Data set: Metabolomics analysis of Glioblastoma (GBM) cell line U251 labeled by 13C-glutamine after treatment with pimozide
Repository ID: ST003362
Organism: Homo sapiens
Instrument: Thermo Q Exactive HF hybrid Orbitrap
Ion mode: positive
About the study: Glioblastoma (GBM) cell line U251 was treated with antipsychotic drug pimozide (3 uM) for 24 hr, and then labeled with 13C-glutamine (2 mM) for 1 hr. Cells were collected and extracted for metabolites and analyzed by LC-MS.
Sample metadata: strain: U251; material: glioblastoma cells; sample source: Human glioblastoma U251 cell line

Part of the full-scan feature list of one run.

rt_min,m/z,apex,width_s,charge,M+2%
22.12,100.112,9.9e5,1,-,-
22.12,442.868,7.1e5,1,-,-
22.12,458.880,4.6e5,1,-,-
22.12,132.076,4.1e5,1,-,-
22.12,88.050,3.6e5,1,-,-
22.12,200.973,3.5e5,5,-,-
22.12,296.865,3.1e5,1,-,-
22.12,308.889,1.1e6,1,-,-
22.12,334.926,1.0e6,1,1,-
22.12,268.933,9.0e5,1,-,-
22.12,240.902,8.7e5,1,-,-
22.12,402.912,7.7e5,1,-,-
22.12,161.596,6.3e5,1,-,-
22.12,72.081,5.3e5,1,-,-
22.12,92.037,5.1e5,1,-,-
22.12,145.979,3.9e5,1,-,-
22.12,239.149,3.7e5,3,-,-
22.12,280.954,3.7e5,1,-,-
22.12,354.931,2.5e5,1,-,-
22.12,256.916,1.6e5,1,-,-
22.12,209.013,1.1e6,1,-,-
22.12,121.023,1.1e6,1,-,-
22.12,183.993,9.1e5,1,-,-
22.12,225.962,8.3e5,1,-,-
22.12,211.946,7.9e5,1,-,-
22.12,400.852,7.2e5,1,-,-
22.12,111.518,6.9e5,1,-,-
22.12,114.016,5.8e5,1,-,-
22.12,373.891,5.4e5,1,-,-
22.12,387.908,5.4e5,1,-,-
22.12,89.107,4.4e5,1,-,-
22.12,414.868,4.4e5,1,-,-
22.12,402.847,4.0e5,1,-,-
22.12,90.526,3.9e5,1,-,-
22.12,364.890,3.2e5,1,-,-
22.12,190.978,2.7e5,1,-,-
22.12,213.941,2.6e5,1,-,-
22.12,78.999,1.1e6,1,-,-
22.12,143.981,1.1e6,1,-,-
22.12,145.954,1.0e6,1,-,-
